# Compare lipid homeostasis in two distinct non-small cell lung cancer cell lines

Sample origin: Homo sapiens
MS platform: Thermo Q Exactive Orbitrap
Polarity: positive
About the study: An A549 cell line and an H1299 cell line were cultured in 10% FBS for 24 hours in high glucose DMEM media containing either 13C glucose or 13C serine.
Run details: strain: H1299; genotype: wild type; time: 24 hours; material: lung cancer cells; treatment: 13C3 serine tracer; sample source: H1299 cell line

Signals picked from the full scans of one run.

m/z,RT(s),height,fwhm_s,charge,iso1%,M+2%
567.5286,879,8.7e5,5,-,-,-
641.5116,879,4.3e5,11,1,40,-
619.5296,879,3.0e5,14,-,-,-
606.6092,879,2.3e5,5,-,-,-
624.6207,879,2.2e5,6,-,-,-
986.7510,879,3.8e5,6,1,71,67
1368.3851,879,2.5e5,6,1,128,-
682.6346,879,1.5e5,4,-,-,-
601.5198,880,7.3e5,12,1,45,-
1164.8270,880,2.5e5,6,-,-,-
605.6061,880,2.0e5,4,-,-,-
1160.3438,880,1.9e5,5,1,87,-
822.7559,880,1.9e5,17,1,77,-
572.4497,880,1.9e5,6,-,-,-
984.8867,880,1.9e5,4,-,-,-
732.5918,880,1.0e6,6,1,50,-
799.6055,880,6.4e5,16,-,-,-
1162.8227,880,3.5e5,8,-,-,-
622.6135,880,2.9e5,6,-,-,-
1162.3424,880,2.5e5,3,-,-,-
826.5732,880,2.4e5,10,-,-,-
634.6140,880,2.1e5,5,-,-,-
1184.8019,880,2.0e5,6,-,-,-
688.5730,880,2.0e5,17,-,-,-
897.6388,881,2.6e5,20,-,-,-
690.6475,881,1.5e5,7,-,-,-
901.6698,881,2.2e5,31,-,-,-
820.5833,882,1.9e5,14,-,-,-
648.6292,882,9.9e5,6,1,63,97
782.6014,882,9.1e5,8,1,56,26
1163.8249,882,3.0e5,6,-,-,-
656.6190,882,2.8e5,6,-,-,-
669.5455,882,1.5e5,7,-,-,-
632.6248,883,1.1e6,6,1,35,-
631.6220,883,8.5e5,6,-,-,-
686.5720,883,8.3e5,10,1,51,-
847.6403,883,8.1e5,10,-,-,-
639.5923,883,1.6e5,18,-,-,-
630.6186,883,1.0e6,7,-,-,-
528.5069,884,2.0e5,5,-,-,-
730.6195,884,1.5e5,11,-,-,-
535.5451,885,3.2e5,14,-,-,-
830.6077,885,2.7e5,5,1,59,-
509.4930,885,8.6e5,5,1,37,-
903.6800,885,4.6e5,20,-,-,-
909.7890,885,4.6e5,35,1,75,-
966.6953,885,2.1e5,16,1,54,-
916.6795,886,1.4e6,8,1,61,19
600.5199,886,9.4e5,10,-,-,-
527.5035,886,6.2e5,5,-,-,-
576.5715,886,4.6e5,5,1,39,-
896.6362,886,4.0e5,19,-,-,-
629.5114,886,3.2e5,5,1,39,-
693.6760,886,3.0e5,9,1,47,-
594.5822,886,3.0e5,5,1,51,-
850.5707,886,2.1e5,6,1,52,-
758.6064,886,1.6e5,15,-,-,-
566.5507,886,1.5e5,6,-,-,-
809.6511,886,1.1e6,6,1,35,-
899.6454,886,4.1e5,21,-,-,-
900.6695,886,2.5e5,15,-,-,-
801.6847,886,1.6e5,4,1,65,-
785.5887,886,1.4e5,4,-,-,-
589.5191,887,8.1e5,7,1,47,-
872.6523,887,1.8e5,5,-,-,-
827.6269,887,3.4e5,7,-,-,-
791.6815,887,3.3e5,7,-,-,-
726.6971,887,3.0e5,13,1,51,-
846.5999,888,3.3e5,6,-,-,-
812.6544,888,2.9e5,8,-,-,-
1276.2590,889,1.6e5,3,1,93,-
591.6202,889,3.2e5,5,-,-,-
665.5973,889,2.4e5,6,-,-,-
893.6268,889,1.8e5,10,1,89,102
1218.1317,889,1.5e5,3,1,77,-
821.7347,890,8.1e5,6,-,-,-
762.6371,890,4.2e5,7,1,50,24
685.6949,890,2.5e5,6,-,-,-
847.6015,890,1.5e5,4,-,-,-
569.5141,890,1.3e6,5,1,34,-
648.6168,890,2.8e5,6,-,-,-
629.5872,890,1.7e5,5,-,-,-
620.5976,891,7.8e5,9,1,50,28
904.6814,891,3.9e5,15,-,-,-
607.4701,891,3.7e5,7,-,-,-
870.6357,891,3.4e5,7,1,64,-
855.6670,891,3.3e5,13,-,-,-
602.5872,891,9.0e5,8,1,43,22
851.6377,891,3.6e5,8,-,-,-
642.5792,891,1.9e5,4,-,-,-
691.6602,892,2.1e5,11,1,64,-
633.5819,892,1.5e5,4,-,-,-
809.6262,892,5.6e5,6,1,39,-
778.6920,892,3.0e5,13,-,-,-
888.6458,893,1.1e6,10,1,60,-
792.6403,893,5.3e5,7,-,-,-
854.6636,893,5.2e5,16,-,-,-
796.5835,893,4.9e5,7,1,55,46
898.7863,893,2.8e5,20,-,-,-
846.6211,893,2.0e5,5,-,-,-
905.6833,893,1.7e5,10,-,-,-
832.6220,893,2.6e5,9,1,58,-
786.6832,893,1.6e5,4,-,-,-
535.5085,894,7.8e5,14,1,43,-
553.5192,894,6.9e5,8,1,42,-
836.6979,894,2.8e5,5,1,67,72
796.6665,894,2.6e5,6,1,59,-
725.3970,894,9.0e5,5,1,36,-
788.6893,894,2.1e5,2,-,-,-
767.6012,894,2.0e5,5,-,-,-
583.5662,894,1.5e5,3,-,-,-
744.5905,896,5.0e5,9,1,58,-
637.6242,896,2.2e5,5,-,-,-
874.6692,896,1.9e5,4,-,-,-
960.7530,896,1.6e5,6,-,-,-
632.6340,896,8.2e5,6,-,-,-
634.6406,896,3.9e5,5,1,35,-
1054.6919,896,2.3e5,6,1,85,69
1012.7068,896,2.0e5,5,1,76,-
650.6447,897,6.0e5,6,1,65,64
839.6749,897,1.6e5,10,-,-,-
899.7883,897,1.5e5,30,-,-,-
914.6616,897,6.1e5,9,1,56,-
548.5037,897,6.0e5,6,1,33,-
1150.8199,897,1.7e5,6,1,75,-
579.5820,898,1.2e6,7,1,43,-
830.7076,898,6.2e5,6,1,63,51
633.6375,898,4.3e5,6,-,-,-
678.6395,898,4.2e5,7,1,49,-
643.5490,898,3.4e5,10,-,-,-
736.7543,898,1.5e5,7,-,-,-
942.6952,898,3.4e5,17,1,62,-
625.5188,898,2.5e5,10,1,44,-
684.4607,898,1.7e5,4,-,-,-
901.7968,898,1.6e5,32,-,-,-
872.6534,899,3.6e5,10,-,-,-
620.5206,899,2.2e5,5,-,-,-
647.5009,899,1.5e5,10,-,-,-
642.5456,899,7.7e5,10,-,-,-
1000.7675,899,7.0e5,6,1,83,80
580.5280,899,6.1e5,6,-,-,-
1212.0351,899,4.6e5,5,1,70,31
812.6978,899,4.0e5,6,-,-,-
787.6418,899,1.8e5,9,-,-,-
623.5008,899,1.5e5,10,-,-,-
633.4854,900,1.0e6,7,1,43,-
699.5147,900,2.9e5,7,1,35,-
1022.7483,900,2.8e5,7,1,92,72
656.5830,900,1.5e5,7,-,-,-
609.5244,900,3.3e5,6,1,56,-
1003.7763,900,3.0e5,6,-,-,-
712.5875,900,2.1e5,10,-,-,-
780.6714,901,7.6e5,6,1,64,54
820.6637,901,6.7e5,6,1,69,49
762.6372,901,4.3e5,8,1,61,31
840.8152,901,4.3e5,19,-,-,-
786.6372,901,4.0e5,8,-,-,-
822.5993,901,3.5e5,9,1,66,-
829.7783,901,3.3e5,18,-,-,-
855.8662,901,1.7e5,19,-,-,-
833.6251,901,1.5e5,4,-,-,-
662.5719,901,1.2e6,12,1,42,12
835.7985,901,7.8e5,20,-,-,-
833.7919,901,7.6e5,19,-,-,-
668.5951,901,7.1e5,6,1,54,26
839.7005,901,6.6e5,7,1,54,39
841.8187,901,6.0e5,19,1,72,-
847.8388,901,4.4e5,19,-,-,-
846.8353,901,4.4e5,18,-,-,-
848.8421,901,3.9e5,16,1,85,61
830.7816,901,3.7e5,16,-,-,-
675.4699,901,3.4e5,6,1,46,-
648.6301,901,3.1e5,5,1,55,38
561.5242,901,2.7e5,8,-,-,-
851.8526,901,2.7e5,21,1,73,71
828.7746,901,2.6e5,20,-,-,-
795.6458,901,2.4e5,6,-,-,-
566.5512,901,2.2e5,8,-,-,-
837.8055,902,7.1e5,21,1,64,-
645.5458,902,2.2e5,6,-,-,-
561.5604,902,2.1e5,10,-,-,-
596.5977,902,1.8e5,5,-,-,-
631.6126,902,2.6e5,5,-,-,-
845.8317,903,6.4e5,18,-,-,-
836.8037,903,6.0e5,31,-,-,-
831.7852,903,5.5e5,18,-,-,-
843.8252,903,5.5e5,20,1,79,-
834.7953,903,5.4e5,20,-,-,-
832.7887,903,4.8e5,20,-,-,-
570.5459,903,3.0e5,7,-,-,-
806.6869,903,2.2e5,5,1,70,109
823.7595,903,1.2e6,17,1,39,-
824.6973,903,6.2e5,6,1,72,79
839.8118,903,5.5e5,20,-,-,-
826.7682,903,4.5e5,17,1,66,-
794.6425,903,3.8e5,7,-,-,-
771.6479,903,1.7e5,14,-,-,-
782.6064,904,1.4e6,13,1,50,19
670.6346,904,3.2e5,6,1,41,-
846.6785,904,2.8e5,7,1,62,84
